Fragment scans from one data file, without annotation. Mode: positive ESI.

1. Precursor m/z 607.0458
197.9899 = 6
198.9978 = 19
334.0053 = 3
335.0131 = 85
336.0160 = 2
470.0212 = 3
471.0290 = 73
472.0323 = 7
607.0448 = 100

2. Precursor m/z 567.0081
100.0566 = 5
116.8440 = 4
157.9684 = 5
159.0054 = 11
176.9213 = 5
230.2295 = 4
236.0203 = 4
238.9541 = 5
240.0878 = 4
247.9982 = 5
254.8868 = 5
263.1155 = 4
266.2435 = 5
295.0207 = 25
316.9757 = 5
390.9988 = 8
424.4806 = 5
431.0362 = 100
432.0402 = 5
470.0101 = 5

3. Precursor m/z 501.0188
128.8684 = 4
137.1515 = 4
194.7783 = 4
214.9715 = 18
216.7450 = 4
228.9870 = 15
276.2472 = 4
288.2083 = 4
292.2199 = 4
345.8946 = 4
347.3070 = 4
350.9869 = 68
355.0849 = 4
365.0026 = 83
374.3789 = 4
390.1029 = 4
400.0658 = 4
436.2710 = 4
481.9422 = 5
493.3117 = 6
499.2976 = 4
501.0183 = 100

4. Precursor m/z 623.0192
186.9174 = 6
224.9800 = 6
231.8696 = 6
238.2153 = 10
263.0628 = 6
275.9373 = 6
281.1821 = 6
291.1647 = 6
350.9872 = 53
351.9904 = 11
373.0583 = 6
409.4839 = 6
430.2087 = 6
447.4436 = 6
452.8235 = 6
487.0031 = 100
498.9832 = 6
520.5590 = 7
529.6074 = 6
547.7587 = 6
557.9698 = 8
623.0187 = 97

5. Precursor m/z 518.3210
104.1077 = 61
107.9627 = 4
111.8857 = 4
115.8488 = 5
146.9823 = 7
152.9968 = 6
156.8741 = 5
185.0154 = 5
202.8824 = 5
225.8380 = 5
261.7244 = 6
313.2732 = 9
318.3369 = 6
329.6508 = 5
333.3546 = 5
339.6677 = 5
401.2727 = 5
407.7966 = 5
459.2474 = 78
500.4333 = 6
503.5569 = 6
518.3209 = 100

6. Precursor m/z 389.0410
120.8976 = 4
143.0276 = 5
172.0488 = 4
172.9161 = 4
179.1372 = 4
184.9199 = 4
239.0095 = 24
252.9272 = 20
264.8260 = 4
267.9361 = 4
271.2477 = 4
282.2521 = 4
331.9025 = 4
385.8166 = 4
389.0406 = 100

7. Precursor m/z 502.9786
122.9785 = 5
126.0088 = 7
174.1404 = 6
174.8182 = 6
182.1741 = 7
182.2303 = 5
200.1535 = 5
201.1209 = 7
209.0795 = 6
218.1183 = 6
230.9454 = 61
245.0716 = 6
271.2559 = 6
343.1955 = 5
361.9784 = 5
366.9608 = 100
378.7581 = 6
382.7888 = 5
393.0684 = 6
483.1880 = 6
502.9762 = 31

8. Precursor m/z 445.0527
110.9228 = 5
114.8512 = 5
121.8821 = 5
129.0939 = 5
159.0055 = 45
173.0210 = 58
180.8964 = 5
185.9834 = 5
189.0161 = 5
238.9341 = 6
240.9354 = 5
249.9308 = 5
257.7878 = 5
263.7694 = 6
265.0466 = 5
295.0207 = 55
305.2082 = 5
307.0193 = 5
309.0364 = 79
412.3298 = 5
439.7415 = 6
445.0519 = 100

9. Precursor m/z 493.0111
102.1020 = 5
105.1003 = 5
105.8535 = 6
105.8993 = 5
140.0685 = 13
188.1272 = 5
192.2115 = 5
208.7778 = 6
220.9796 = 40
248.0956 = 6
293.0493 = 5
294.3362 = 5
355.9870 = 18
356.9949 = 100
357.9983 = 7
363.3769 = 6
383.1275 = 6
429.3885 = 5
462.9800 = 7
491.2281 = 8
491.2373 = 6
493.0108 = 62

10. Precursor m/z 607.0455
143.8568 = 5
176.1578 = 6
188.0945 = 5
198.9978 = 40
204.8712 = 5
236.9487 = 5
245.2898 = 6
334.0052 = 8
335.0132 = 90
369.7253 = 5
375.3946 = 5
376.1884 = 5
377.3546 = 6
471.0291 = 62
472.0311 = 5
486.2505 = 6
516.8538 = 5
519.2565 = 6
587.9770 = 6
590.8561 = 6
604.8148 = 6
607.0448 = 100

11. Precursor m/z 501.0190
110.8533 = 4
114.0907 = 4
120.9117 = 4
183.0197 = 4
213.9636 = 7
214.9715 = 35
223.8127 = 4
228.9872 = 19
234.0775 = 4
250.8462 = 4
278.7152 = 4
279.2560 = 4
310.7531 = 4
315.1238 = 5
321.6527 = 4
350.9871 = 48
365.0024 = 71
366.4128 = 4
387.3685 = 4
410.9915 = 4
468.0373 = 4
501.0185 = 100

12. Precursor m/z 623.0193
120.0001 = 4
140.0686 = 4
150.9785 = 4
161.9848 = 4
198.9979 = 6
214.9716 = 27
238.2088 = 6
268.8221 = 4
350.9870 = 100
442.7806 = 4
464.5453 = 4
481.0133 = 4
485.2669 = 4
486.0487 = 5
487.0027 = 54
488.0061 = 7
502.0435 = 4
557.6502 = 4
574.2109 = 4
616.3403 = 4
617.7722 = 4
623.0187 = 26

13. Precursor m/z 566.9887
136.0899 = 5
136.8245 = 5
149.9681 = 5
159.0056 = 10
168.9262 = 5
183.0331 = 5
202.8290 = 5
212.9392 = 5
249.7695 = 5
261.2565 = 5
281.2852 = 5
292.7766 = 5
295.0210 = 25
296.8654 = 5
328.8319 = 5
345.8619 = 6
359.7596 = 6
362.0665 = 5
431.0367 = 100
450.2463 = 5
466.8892 = 5
480.7934 = 6

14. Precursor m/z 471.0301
121.9218 = 2
144.9591 = 2
150.0598 = 2
171.1324 = 2
197.9899 = 4
198.9977 = 100
208.2231 = 3
235.9909 = 2
257.7799 = 2
270.2551 = 2
314.0575 = 2
320.1813 = 2
335.0132 = 80
336.0164 = 4
339.3448 = 2
345.6931 = 2
374.4185 = 2
391.6859 = 2
402.8011 = 2
455.9550 = 2
461.9983 = 2
471.0288 = 17

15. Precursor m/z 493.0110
123.9184 = 5
140.0685 = 7
151.1832 = 5
160.2008 = 5
168.0358 = 5
181.1227 = 5
220.9794 = 30
237.0490 = 5
275.7480 = 5
356.9948 = 69
375.0992 = 5
387.3871 = 6
418.9711 = 5
429.9442 = 6
437.4169 = 6
493.0107 = 100

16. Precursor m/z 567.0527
109.1018 = 3
112.8629 = 3
143.0446 = 3
146.0247 = 3
155.9532 = 3
159.0054 = 36
246.2975 = 3
295.0205 = 40
296.0241 = 5
321.9990 = 3
359.8832 = 4
369.7427 = 3
378.8940 = 4
390.9986 = 8
414.6503 = 3
431.0361 = 100
432.0400 = 5
433.1842 = 3
482.5370 = 3
514.6541 = 3
526.8087 = 3
567.0520 = 53

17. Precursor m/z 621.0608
197.9899 = 2
198.9978 = 14
213.0134 = 4
213.9635 = 3
238.2337 = 3
264.7029 = 2
326.3389 = 2
335.0131 = 33
349.0287 = 33
350.9872 = 4
351.0323 = 2
351.3028 = 2
408.3948 = 2
424.1125 = 3
471.0285 = 15
485.0445 = 46
486.0479 = 3
534.5988 = 2
539.3865 = 2
539.3959 = 2
555.9149 = 2
621.0602 = 100

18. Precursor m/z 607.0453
105.0607 = 3
181.0481 = 3
197.9897 = 5
198.9976 = 35
204.1160 = 3
243.3084 = 3
271.1317 = 3
282.2136 = 3
287.0326 = 3
334.0048 = 5
335.0130 = 100
336.0164 = 4
410.4397 = 3
426.9095 = 3
440.9940 = 3
441.0139 = 3
470.0202 = 5
471.0286 = 82
472.0319 = 5
486.9070 = 3
567.0095 = 3
607.0448 = 54

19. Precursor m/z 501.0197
153.1955 = 4
214.9718 = 14
255.9995 = 3
258.8101 = 3
264.8591 = 4
274.7737 = 3
300.2252 = 4
328.7534 = 3
340.1744 = 4
350.9870 = 46
351.4089 = 4
354.0254 = 3
364.0507 = 4
365.0026 = 65
422.3094 = 3
429.0732 = 3
457.8660 = 3
464.2022 = 3
467.6714 = 3
468.4936 = 4
491.1911 = 4
501.0185 = 100

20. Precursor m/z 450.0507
159.0054 = 100
160.0088 = 11
168.0830 = 6
175.1652 = 6
177.0159 = 9
178.9800 = 6
183.9891 = 6
189.0229 = 6
220.8664 = 6
236.8101 = 7
295.0206 = 12
307.2409 = 6
313.0312 = 52
314.0184 = 7
314.0345 = 9
333.1656 = 6
390.2054 = 6
390.3034 = 7
426.5040 = 6
436.1921 = 6
441.3331 = 6
450.0499 = 40

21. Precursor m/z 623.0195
171.7941 = 2
184.0734 = 2
194.9648 = 2
213.7972 = 2
213.9637 = 3
214.9716 = 9
238.2036 = 3
297.2642 = 2
303.2741 = 2
320.6922 = 2
342.1762 = 2
350.9869 = 53
439.7967 = 2
487.0026 = 52
488.0057 = 7
488.5227 = 2
507.9725 = 2
522.7616 = 2
568.9761 = 2
570.7662 = 2
601.7484 = 2
623.0184 = 100

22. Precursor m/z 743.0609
198.9977 = 31
286.9767 = 5
293.3441 = 5
301.9704 = 4
302.2031 = 5
321.0059 = 4
334.0051 = 6
335.0129 = 56
471.0285 = 100
476.1609 = 4
484.7500 = 6
491.2264 = 7
546.6149 = 5
584.5593 = 4
602.8493 = 4
605.1876 = 5
607.0448 = 50
624.4836 = 4
627.3954 = 5
657.7032 = 4
683.9388 = 5
743.0598 = 59

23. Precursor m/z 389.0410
103.0315 = 4
131.9502 = 6
135.0218 = 5
162.0162 = 5
162.9512 = 5
169.0745 = 5
233.0264 = 5
239.0097 = 12
244.1662 = 5
252.9272 = 25
261.9459 = 5
263.9490 = 4
273.7842 = 5
292.2219 = 5
299.2597 = 5
315.7265 = 5
346.9249 = 6
379.0206 = 5
384.8783 = 5
389.0404 = 100

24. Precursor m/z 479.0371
106.8855 = 20
121.1112 = 18
129.1459 = 19
131.8708 = 19
136.1523 = 21
153.1497 = 20
172.1829 = 18
181.7942 = 19
225.0030 = 22
278.7124 = 21
282.8180 = 24
316.3121 = 20
318.2217 = 23
382.9427 = 19
407.9738 = 26
426.9087 = 22
456.4651 = 22
476.0984 = 28
479.0358 = 100

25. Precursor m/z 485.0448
120.8854 = 3
173.0212 = 3
179.0974 = 2
198.9977 = 32
213.0132 = 20
235.1700 = 2
258.8931 = 2
283.1617 = 2
306.2333 = 2
329.9355 = 3
330.9358 = 2
335.0129 = 40
348.0210 = 4
348.9714 = 4
349.0286 = 71
349.9794 = 5
350.0317 = 4
352.1751 = 2
373.7336 = 3
395.2807 = 2
403.2226 = 2
485.0444 = 100

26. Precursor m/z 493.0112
110.0270 = 7
142.8267 = 7
164.9821 = 6
177.0260 = 6
185.8307 = 6
200.8477 = 6
220.9796 = 58
231.7946 = 7
250.1395 = 6
259.7072 = 7
308.0869 = 6
311.3759 = 7
311.8251 = 6
311.8963 = 6
355.9820 = 6
355.9871 = 15
356.9950 = 100
368.4143 = 7
424.5204 = 7
455.3371 = 6
491.1710 = 9
493.0111 = 61

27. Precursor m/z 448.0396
128.0397 = 3
159.0055 = 100
167.1698 = 3
169.0481 = 3
176.0080 = 65
177.0158 = 4
189.0147 = 3
198.8629 = 3
249.0071 = 3
269.7321 = 3
271.1920 = 3
295.0205 = 17
310.0578 = 3
310.9945 = 5
311.3826 = 3
312.0234 = 28
313.0312 = 45
330.0216 = 3
380.7281 = 3
415.4446 = 3
431.4607 = 3
448.0391 = 11

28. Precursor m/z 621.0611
197.9899 = 9
198.9976 = 33
213.0131 = 4
238.2162 = 3
240.9917 = 2
334.0052 = 3
335.0131 = 21
348.0208 = 3
349.0287 = 21
349.9794 = 3
373.8290 = 2
471.0286 = 25
473.4969 = 3
478.1368 = 3
484.0355 = 3
485.0444 = 38
500.3366 = 2
520.6945 = 2
531.5523 = 2
589.2163 = 2
591.9733 = 2
621.0600 = 100

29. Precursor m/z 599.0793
111.1033 = 4
155.8451 = 4
159.0054 = 18
173.0209 = 6
174.8509 = 4
186.1471 = 4
189.7782 = 4
234.9000 = 4
279.0964 = 4
295.0204 = 8
310.0411 = 4
313.0308 = 5
313.2379 = 4
327.0466 = 14
382.0682 = 4
449.0466 = 5
463.0624 = 41
522.4110 = 4
529.3210 = 4
538.7377 = 4
553.1636 = 4
599.0782 = 100

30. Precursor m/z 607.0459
134.0348 = 3
159.0056 = 3
181.9766 = 3
197.9897 = 11
198.9976 = 37
278.1797 = 3
306.7349 = 3
325.8075 = 3
335.0130 = 100
336.0164 = 5
364.8408 = 3
401.4436 = 3
406.2074 = 3
406.3191 = 3
448.8119 = 3
470.0205 = 3
471.0286 = 78
472.0317 = 3
476.8638 = 3
590.8321 = 3
592.7366 = 3
607.0447 = 95

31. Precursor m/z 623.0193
146.8464 = 4
198.9980 = 4
213.9638 = 7
214.7572 = 4
214.9716 = 42
219.1726 = 4
238.2023 = 5
244.3050 = 4
335.9445 = 4
350.9870 = 100
351.9908 = 8
364.7223 = 4
370.9991 = 4
378.6667 = 4
393.3815 = 4
394.8529 = 4
487.0034 = 30
505.7008 = 4
535.8445 = 4
593.9726 = 4
612.7849 = 4
623.0192 = 34

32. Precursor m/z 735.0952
159.0055 = 9
173.0210 = 7
223.1043 = 5
263.0529 = 5
295.0208 = 9
313.0312 = 10
313.6906 = 6
327.0466 = 18
448.0392 = 7
449.0468 = 28
463.0630 = 52
463.5446 = 6
475.8805 = 6
521.6290 = 5
584.7184 = 5
585.0623 = 6
599.0780 = 29
600.0814 = 6
629.3375 = 6
637.9961 = 6
650.8876 = 5
735.0940 = 100

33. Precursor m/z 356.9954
100.0367 = 5
101.9861 = 5
116.9089 = 5
140.0685 = 5
146.9191 = 5
150.1089 = 5
162.1074 = 5
165.9739 = 5
219.9716 = 28
220.9794 = 100
225.0530 = 5
228.2364 = 6
259.0134 = 6
265.9370 = 5
281.1852 = 6
288.3330 = 6
301.8381 = 5
325.2010 = 5
356.9944 = 23

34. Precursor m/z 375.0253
102.1292 = 4
106.0919 = 4
116.8645 = 4
131.0602 = 5
163.0380 = 5
165.0981 = 4
177.0975 = 4
239.0314 = 29
240.0390 = 23
242.2400 = 4
250.1480 = 5
256.9478 = 6
261.1262 = 5
270.1320 = 5
318.2495 = 5
334.2739 = 4
337.3398 = 4
357.7191 = 4
373.3558 = 6
375.0251 = 100

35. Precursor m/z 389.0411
100.8705 = 2
136.1379 = 2
161.1588 = 2
180.9580 = 2
209.9876 = 2
238.8387 = 2
239.0095 = 16
252.9272 = 7
258.9904 = 2
290.1487 = 2
301.0733 = 2
341.6551 = 2
351.0420 = 2
351.3186 = 2
382.1700 = 2
389.0405 = 100

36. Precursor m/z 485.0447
140.0685 = 3
159.0298 = 3
162.9593 = 3
197.9898 = 13
198.9977 = 96
210.0970 = 3
212.0053 = 3
212.9560 = 5
213.0133 = 43
219.8101 = 3
253.2823 = 3
256.7197 = 3
334.0053 = 4
335.0130 = 75
336.0164 = 4
348.9712 = 6
349.0287 = 100
349.9787 = 3
350.0318 = 4
354.1433 = 3
411.7780 = 3
485.0442 = 66

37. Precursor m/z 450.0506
159.0054 = 100
160.0087 = 8
177.0157 = 13
295.0205 = 16
296.0240 = 9
313.0312 = 52
314.0345 = 14
450.0503 = 18

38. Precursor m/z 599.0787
159.0054 = 9
173.0210 = 16
213.1754 = 5
249.2936 = 5
278.0366 = 4
286.7239 = 5
309.0364 = 7
313.0309 = 5
327.0468 = 22
330.8251 = 4
341.3213 = 5
386.7420 = 5
394.1612 = 5
449.0465 = 8
450.3708 = 5
463.0619 = 45
464.6842 = 5
491.1962 = 5
501.3891 = 4
503.9108 = 5
516.7435 = 6
599.0783 = 100

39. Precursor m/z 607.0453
129.9558 = 3
172.7958 = 3
176.8502 = 3
192.8183 = 3
197.9897 = 3
198.9975 = 43
299.7658 = 3
335.0128 = 100
348.7048 = 3
389.6839 = 3
409.4861 = 3
411.9921 = 3
412.2292 = 3
426.2805 = 3
442.6706 = 3
470.0207 = 10
471.0284 = 74
472.0326 = 3
506.0901 = 3
528.2131 = 3
597.4867 = 3
607.0447 = 85

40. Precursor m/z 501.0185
126.0412 = 3
194.9767 = 4
213.9636 = 4
214.9714 = 6
227.9791 = 4
228.9871 = 12
295.3673 = 3
316.7092 = 3
339.8193 = 4
350.9868 = 35
357.7792 = 3
365.0023 = 54
365.0236 = 4
366.0058 = 6
387.1736 = 3
425.9667 = 3
428.3599 = 3
451.2937 = 3
457.2171 = 3
479.1015 = 3
491.2769 = 5
501.0181 = 100

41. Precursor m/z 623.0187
140.0685 = 2
198.9976 = 3
200.0011 = 2
213.9639 = 2
214.9715 = 34
349.9794 = 3
350.0317 = 4
350.9869 = 100
351.9900 = 8
398.8656 = 2
485.9949 = 2
486.0475 = 3
487.0026 = 70
488.0060 = 3
623.0182 = 46

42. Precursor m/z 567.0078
159.0055 = 23
178.8957 = 6
184.8516 = 6
195.0012 = 5
236.1577 = 6
238.0756 = 6
279.9810 = 6
295.0207 = 34
307.3380 = 6
329.8395 = 7
405.0028 = 6
406.0382 = 6
415.4136 = 6
424.8875 = 6
430.3916 = 6
431.0365 = 100
452.0299 = 6
457.5003 = 5
467.0374 = 6
478.7205 = 6
491.1808 = 6
552.0686 = 7

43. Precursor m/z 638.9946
189.1883 = 7
204.9026 = 7
212.7778 = 7
230.9454 = 10
238.0970 = 8
254.8446 = 7
304.2645 = 7
312.8517 = 7
351.7362 = 8
357.7328 = 7
366.9607 = 55
403.4006 = 7
430.9353 = 7
501.0190 = 7
502.9765 = 83
503.9791 = 7
544.4103 = 7
571.7068 = 7
572.8089 = 7
610.1532 = 7
620.1506 = 7
638.9925 = 100

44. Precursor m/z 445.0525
111.9917 = 6
114.0901 = 7
127.8781 = 7
153.0722 = 8
159.0055 = 14
171.9137 = 6
173.0210 = 40
187.7902 = 6
189.9073 = 6
195.0957 = 7
215.2298 = 6
225.9050 = 6
241.2391 = 7
254.1939 = 6
264.7286 = 7
265.0467 = 10
288.0881 = 7
295.0205 = 39
309.0363 = 79
352.2328 = 7
439.9476 = 7
445.0517 = 100

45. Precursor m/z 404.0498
129.9057 = 3
132.0188 = 5
152.0774 = 4
159.0056 = 27
160.1177 = 4
174.0123 = 4
186.8444 = 3
192.0822 = 4
203.9720 = 4
234.8310 = 4
239.8398 = 4
255.9249 = 4
267.0259 = 15
268.0338 = 100
269.0416 = 8
309.3616 = 3
346.3740 = 3
349.2621 = 3
372.9118 = 4
374.9404 = 4
378.1027 = 4
404.0494 = 29

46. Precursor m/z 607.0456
197.9899 = 14
198.9977 = 57
238.2987 = 2
238.3017 = 2
334.0053 = 2
335.0131 = 100
336.0165 = 2
470.0209 = 2
471.0287 = 52
472.0322 = 4
607.0449 = 21

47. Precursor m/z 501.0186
114.8773 = 4
144.0487 = 4
144.0984 = 4
177.0648 = 4
177.0670 = 4
198.1573 = 4
214.9715 = 6
226.7484 = 4
228.9872 = 14
299.8696 = 4
319.8715 = 4
334.8004 = 4
335.3948 = 4
342.0282 = 4
347.9386 = 4
350.9871 = 33
365.0027 = 44
403.1723 = 4
404.4548 = 4
405.4194 = 4
410.8667 = 5
501.0184 = 100

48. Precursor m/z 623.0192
107.0953 = 7
129.9181 = 8
134.9523 = 7
140.0686 = 8
213.8005 = 7
213.9638 = 8
214.9716 = 28
223.0802 = 7
238.1896 = 13
294.8728 = 7
338.0450 = 8
350.9870 = 100
351.9904 = 8
375.7542 = 7
428.0809 = 7
487.0031 = 50
491.2023 = 8
494.1499 = 8
497.7239 = 7
548.1844 = 8
587.1351 = 8
623.0175 = 35

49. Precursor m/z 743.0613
118.0067 = 6
198.9979 = 9
290.9088 = 6
335.0134 = 38
370.3403 = 6
390.6850 = 6
391.7730 = 7
407.7518 = 7
425.8344 = 6
458.7992 = 7
471.0291 = 50
539.4963 = 6
557.7083 = 6
571.1699 = 6
601.4556 = 6
607.0444 = 48
615.6174 = 6
627.4921 = 6
655.7411 = 6
699.4017 = 6
720.5783 = 6
743.0602 = 100

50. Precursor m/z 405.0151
116.0802 = 5
159.0055 = 9
160.9368 = 4
162.1878 = 4
170.8065 = 5
180.0172 = 4
209.2237 = 4
217.8287 = 4
224.8935 = 5
231.0300 = 4
251.0314 = 6
253.2990 = 5
268.0338 = 100
269.0374 = 10
269.0417 = 35
277.1995 = 5
303.9019 = 4
313.6645 = 5
349.9073 = 5
360.8752 = 5
365.8571 = 5
405.0147 = 6

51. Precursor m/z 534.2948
104.1077 = 58
115.8848 = 5
121.1316 = 5
125.0323 = 5
164.8855 = 5
176.0081 = 5
182.2294 = 6
247.1541 = 6
290.8949 = 6
305.3593 = 6
333.2795 = 5
380.7161 = 5
391.1238 = 6
396.6838 = 6
404.7896 = 5
424.1946 = 6
460.5003 = 6
474.0144 = 5
475.2213 = 35
519.2187 = 6
521.4800 = 6
534.2943 = 100

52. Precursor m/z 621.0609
132.8358 = 5
198.9975 = 19
206.9373 = 5
238.2073 = 7
258.2265 = 5
287.2505 = 5
335.0130 = 24
349.0287 = 33
365.0198 = 5
371.4153 = 5
372.9609 = 5
392.1285 = 5
401.0306 = 5
408.9856 = 5
420.0424 = 5
457.0779 = 5
471.0285 = 26
485.0446 = 73
488.7404 = 5
599.7568 = 6
601.6909 = 5
621.0602 = 100

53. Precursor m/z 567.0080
106.8992 = 5
122.0804 = 5
148.1960 = 5
159.0053 = 7
190.1298 = 6
192.9184 = 5
195.2045 = 5
234.8898 = 5
295.0205 = 29
344.2432 = 5
346.9761 = 5
370.1750 = 5
390.9991 = 6
394.0132 = 6
421.7810 = 5
431.0360 = 100
432.0392 = 5
443.7516 = 5
482.9451 = 5
504.2092 = 5
563.5816 = 5
565.4575 = 6

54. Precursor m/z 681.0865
137.0237 = 100
147.8731 = 6
152.8940 = 5
170.0063 = 5
192.0611 = 5
227.7485 = 6
237.8641 = 10
237.8670 = 8
273.0388 = 66
291.3257 = 6
370.0543 = 5
383.0165 = 6
384.3685 = 5
402.3495 = 6
406.7112 = 6
409.0542 = 8
423.9958 = 5
453.3312 = 7
491.2020 = 7
587.5981 = 7
602.6499 = 6
615.5082 = 6

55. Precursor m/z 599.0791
120.9698 = 4
138.9005 = 4
158.1260 = 4
159.0054 = 21
171.1890 = 5
201.0533 = 4
202.9949 = 4
257.1246 = 5
263.9699 = 4
283.0357 = 4
284.2498 = 5
295.0208 = 7
327.0467 = 18
385.0974 = 4
395.7245 = 4
449.0464 = 7
463.0620 = 28
469.5552 = 5
483.9445 = 4
501.1773 = 4
513.2213 = 5
599.0784 = 100

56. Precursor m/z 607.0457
133.0275 = 4
180.1981 = 4
197.9898 = 8
198.9976 = 41
244.1780 = 4
253.2483 = 4
335.0129 = 100
335.2752 = 4
336.0158 = 7
360.8383 = 4
403.6786 = 4
442.5366 = 4
450.3052 = 4
459.9664 = 5
470.0193 = 5
471.0290 = 52
500.8081 = 5
515.0532 = 5
537.1782 = 4
564.7009 = 5
584.9316 = 4
607.0432 = 9

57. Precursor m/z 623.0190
131.0913 = 3
205.0268 = 3
207.2100 = 3
213.9637 = 4
214.9715 = 16
238.1835 = 5
249.1162 = 3
318.0489 = 3
350.9868 = 100
351.9907 = 3
390.0123 = 3
416.4357 = 3
432.3115 = 3
486.0472 = 4
487.0025 = 73
488.0057 = 12
535.5508 = 3
555.2614 = 3
571.0549 = 3
583.0617 = 4
612.8718 = 3
623.0187 = 54

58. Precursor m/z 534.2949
104.1076 = 100
106.1190 = 5
143.0486 = 5
151.8954 = 6
154.0885 = 5
167.8045 = 6
176.7924 = 5
230.0011 = 6
250.9894 = 6
259.7099 = 5
319.1172 = 6
374.3149 = 5
375.1626 = 6
422.5100 = 5
426.8478 = 5
449.2583 = 5
460.5382 = 6
461.6508 = 5
475.2208 = 31
525.4467 = 6
530.1964 = 5
534.2943 = 80

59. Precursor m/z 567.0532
107.8520 = 6
159.0056 = 29
159.9772 = 5
160.1845 = 6
236.2381 = 5
247.8553 = 5
277.8111 = 5
278.0373 = 6
295.0208 = 42
311.1322 = 6
344.6949 = 6
361.9225 = 6
372.9963 = 6
390.9987 = 21
430.0693 = 7
431.0365 = 100
497.8784 = 5
498.3671 = 6
509.4755 = 5
517.3475 = 7
555.9761 = 5
567.0528 = 78

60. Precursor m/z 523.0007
103.8752 = 46
116.9962 = 43
122.8393 = 48
137.8795 = 45
163.0016 = 48
164.0321 = 43
169.9958 = 45
174.8575 = 52
212.7955 = 42
213.2705 = 51
225.1879 = 46
239.7615 = 44
281.1566 = 49
293.2376 = 43
334.7607 = 50
355.9701 = 48
388.0012 = 44
481.7003 = 48
493.4985 = 55
523.0006 = 100

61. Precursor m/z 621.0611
197.9899 = 27
198.9976 = 77
212.0054 = 9
213.0131 = 25
231.1798 = 7
238.2046 = 9
270.7565 = 6
277.0031 = 7
299.2658 = 7
335.0132 = 55
349.0286 = 50
441.5298 = 7
455.4821 = 7
471.0281 = 9
485.0445 = 61
486.0474 = 11
518.3191 = 8
539.2848 = 7
607.7310 = 7
608.8257 = 7
617.0850 = 7
621.0598 = 100

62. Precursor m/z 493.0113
140.0685 = 7
162.8004 = 5
163.8996 = 4
171.8951 = 5
173.0032 = 4
196.0257 = 4
196.9689 = 4
214.7585 = 5
219.9718 = 12
220.9795 = 78
268.0975 = 5
269.1458 = 4
313.1759 = 5
323.1588 = 5
330.6865 = 5
355.9869 = 8
356.9949 = 100
357.2640 = 5
357.9981 = 4
477.5016 = 5
485.8298 = 5
493.0108 = 65

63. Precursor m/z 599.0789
103.0414 = 7
112.0532 = 7
159.0054 = 40
173.0210 = 13
197.2412 = 7
221.2781 = 9
231.8382 = 8
317.1428 = 7
318.9608 = 8
326.0386 = 7
327.0464 = 11
346.4276 = 7
377.9164 = 7
436.4291 = 7
445.9899 = 8
449.0470 = 29
463.0624 = 23
470.3195 = 7
535.2526 = 7
571.2140 = 9
593.4999 = 8
599.0784 = 100

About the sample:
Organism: Bathymodiolus puteoserpentis
Preparation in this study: Cryosections of mussel gill tissue, DHB matrix, AP-MALDI imaging in positive mode with MS/MS at different collision energies on a high-resolution Orbitrap instrument.
Run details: method: AP-MALDI imaging, DHB matrix, positive mode
Project: MetaboLights MTBLS805 - GNPS Spatial metabolomics of in situ, host-microbe interactions (On-tissue MALDI imaging MS/MS assay)
